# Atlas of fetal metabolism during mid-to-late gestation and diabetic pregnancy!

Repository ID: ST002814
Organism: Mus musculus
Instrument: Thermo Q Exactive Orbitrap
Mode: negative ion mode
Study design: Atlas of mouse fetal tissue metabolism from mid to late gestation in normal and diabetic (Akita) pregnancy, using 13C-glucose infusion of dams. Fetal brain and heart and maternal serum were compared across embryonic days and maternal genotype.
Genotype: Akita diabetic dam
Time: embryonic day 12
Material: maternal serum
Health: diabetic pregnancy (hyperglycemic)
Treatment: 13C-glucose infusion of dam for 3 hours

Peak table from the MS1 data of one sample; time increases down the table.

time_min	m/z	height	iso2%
1.90	241.1066	2.3e5	-
1.90	168.0484	1.5e5	-
1.90	537.3280	1.4e5	-
1.90	305.1595	1.2e5	-
1.90	182.9354	1.2e5	-
1.95	145.1216	4.0e5	-
1.95	227.1752	4.0e5	-
1.95	285.2053	3.5e5	-
1.95	445.1119	2.9e5	-
1.95	331.1899	2.9e5	-
1.95	229.1432	1.9e5	-
1.95	375.1794	1.7e5	-
1.95	182.9872	1.1e5	-
2.00	311.0757	5.7e5	-
2.00	228.1590	5.2e5	-
2.00	285.1245	5.0e5	-
2.00	405.2623	4.4e5	-
2.00	127.0747	4.1e5	-
2.00	226.1433	3.8e5	-
2.00	184.0963	3.7e5	-
2.00	365.2313	2.8e5	-
2.00	281.1741	2.8e5	-
2.00	187.0958	2.8e5	-
2.00	185.0802	2.8e5	-
2.00	169.0853	2.7e5	-
2.00	173.1165	2.6e5	-
2.00	267.0863	2.3e5	-
2.00	225.1117	2.3e5	-
2.00	281.1014	2.1e5	-
2.00	201.1116	1.9e5	-
2.00	154.0856	1.8e5	-
2.00	238.1262	1.6e5	-
2.00	213.0754	1.5e5	-
2.00	391.2108	1.2e5	-
2.00	259.1171	1.1e5	-
2.00	164.9763	1.1e5	-
2.00	227.0911	8.7e4	-
2.00	238.1071	8.6e4	-
2.04	377.1949	5.6e5	-
2.04	181.1329	5.4e5	-
2.04	157.0852	4.9e5	-
2.04	267.1227	4.5e5	-
2.04	257.1742	4.2e5	-
2.04	214.1433	3.6e5	-
2.04	216.1224	3.5e5	-
2.04	275.0674	3.4e5	-
2.04	255.1589	3.3e5	-
2.04	269.1742	3.2e5	-
2.04	363.2159	3.1e5	-
2.04	267.1587	2.7e5	-
2.04	193.0489	2.6e5	-
2.04	145.0852	2.6e5	-
2.04	242.1384	2.5e5	-
2.04	159.0645	2.5e5	-
2.04	283.0808	1.9e5	-
2.04	297.0962	1.4e5	-
2.04	201.0752	1.3e5	-
2.04	171.0646	1.2e5	-
2.04	211.0595	9.3e4	-
2.14	137.0226	5.3e5	-
2.14	203.0004	2.0e5	-
2.14	231.0858	5.1e4	-
2.19	156.0648	5.7e5	-
2.19	249.0867	5.2e5	-
2.19	165.0540	2.6e5	-
2.19	93.0325	1.6e5	-
2.19	146.0230	7.6e4	-
2.23	179.0097	4.2e5	-
2.23	91.0203	4.0e5	-
2.23	201.1228	1.7e5	-
2.23	103.0747	1.5e5	-
2.23	173.0153	1.4e5	-
2.23	172.9291	1.3e5	-
2.23	138.0179	1.2e5	-
2.23	172.9665	1.2e5	-
2.23	182.9706	8.5e4	-
2.23	206.0206	7.3e4	-
2.23	112.9592	6.7e4	-
2.23	337.2003	5.1e4	-
2.23	272.1491	4.2e4	-
2.29	134.0593	5.4e4	-
2.33	200.0370	2.2e5	-
2.33	139.0052	1.5e5	-
2.33	330.2017	3.6e4	-
2.39	206.1381	1.9e5	-
2.39	417.1170	9.5e4	-
2.39	173.9851	7.1e4	-
2.39	443.1532	4.3e4	-
2.44	188.0335	2.8e5	-
2.44	247.0266	9.3e4	-
2.44	182.9537	7.6e4	-
2.44	116.0699	6.3e4	-
2.44	217.0702	5.5e4	-
2.44	89.0591	5.1e4	-
2.44	275.1022	5.0e4	-
2.44	127.0495	5.0e4	-
2.44	185.0438	3.6e4	-
2.44	379.2107	3.2e4	-
2.49	413.1000	1.2e5	-
2.49	105.9877	1.1e5	-
2.49	182.8968	1.0e5	-
2.49	415.0796	9.1e4	-
2.49	187.0495	5.1e4	-
2.49	337.0369	4.8e4	-
2.49	288.1437	3.8e4	-
2.49	400.1955	2.6e4	-
2.54	241.0815	3.5e5	-
2.54	133.0852	2.3e5	-
2.54	280.3838	1.5e5	-
2.54	183.0269	1.2e5	-
2.54	99.0071	9.0e4	-
2.54	277.0584	8.3e4	-
2.54	304.0768	6.7e4	-
2.54	173.0438	6.5e4	-
2.54	109.0275	4.6e4	-
2.54	420.1392	4.6e4	-
2.54	265.1181	3.1e4	-
2.54	191.0907	2.4e4	-
2.58	121.0390	5.3e5	-
2.58	217.0160	2.8e5	-
2.58	98.9540	2.1e5	-
2.58	142.9557	1.7e5	-
2.58	146.0264	1.1e5	-
2.58	183.0645	6.4e4	-
2.58	144.9528	5.4e4	-
2.58	277.1071	3.3e4	-
2.58	381.2263	2.8e4	-
2.58	257.0764	2.7e4	-
2.58	114.0543	2.3e4	-
2.63	188.0700	4.7e5	-
2.63	144.0648	3.2e5	-
2.63	182.9371	1.0e5	-
2.63	182.9709	8.6e4	-
2.63	187.1151	7.5e4	-
2.63	263.0581	7.1e4	-
2.63	174.0214	6.0e4	-
2.63	182.9293	4.8e4	-
2.63	242.0112	4.0e4	-
2.63	245.1127	3.5e4	-
2.63	192.9795	3.0e4	-
2.63	227.1637	2.7e4	-
2.69	186.0754	1.6e5	-
2.69	131.0332	6.0e4	-
2.69	242.9814	5.5e4	-
2.69	84.0438	2.6e4	-
2.74	290.1594	1.4e5	-
2.74	229.1178	1.1e5	-
2.74	134.0454	6.7e4	-
2.74	231.1336	6.6e4	-
2.74	301.1024	3.6e4	-
2.74	182.9460	3.2e4	-
2.74	182.9799	3.1e4	-
2.74	361.0441	2.8e4	-
2.74	339.2158	2.1e4	-
2.79	142.0492	4.4e5	-
2.79	227.1021	7.4e4	-
2.79	98.9473	5.7e4	-
2.79	178.0331	3.5e4	-
2.79	161.0803	2.7e4	-
2.79	125.0227	2.7e4	-
2.84	231.0760	3.0e5	-
2.84	367.0797	1.9e5	-
2.84	144.0107	1.1e5	-
2.84	96.9584	1.1e5	-
2.84	100.0209	8.8e4	-
2.84	182.9542	8.6e4	-
2.84	280.3181	5.7e4	-
2.84	329.1812	4.7e4	-
2.84	138.0543	3.8e4	-
2.84	199.0165	3.6e4	-
2.84	125.9892	3.3e4	-
2.84	184.9510	3.2e4	-
2.84	413.1366	3.1e4	-
2.84	416.1558	2.5e4	-
2.89	85.0278	4.8e5	-
2.89	191.0809	1.1e5	-
2.89	113.0339	9.3e4	-
2.89	194.0440	7.3e4	-
2.89	143.0332	6.3e4	-
2.89	224.0315	4.7e4	-
2.89	204.9797	3.2e4	-
2.89	336.0773	3.1e4	-
2.89	124.9944	2.9e4	-
2.94	199.0595	2.7e5	-
2.94	188.0007	2.5e5	-
2.94	188.0912	2.2e5	-
2.94	154.0618	1.4e5	-
2.94	177.0211	1.1e5	-
2.94	137.0338	4.8e4	-
2.94	151.0053	4.1e4	-
2.94	251.1023	3.3e4	-
2.94	97.0642	3.2e4	-
2.94	192.0318	3.2e4	-
2.94	168.9978	3.0e4	-
2.94	273.0717	2.7e4	-
2.94	193.0602	2.2e4	-
2.94	304.1208	2.2e4	-
3.00	155.0696	2.4e5	-
3.00	353.0642	1.6e5	-
3.00	187.1071	1.1e5	-
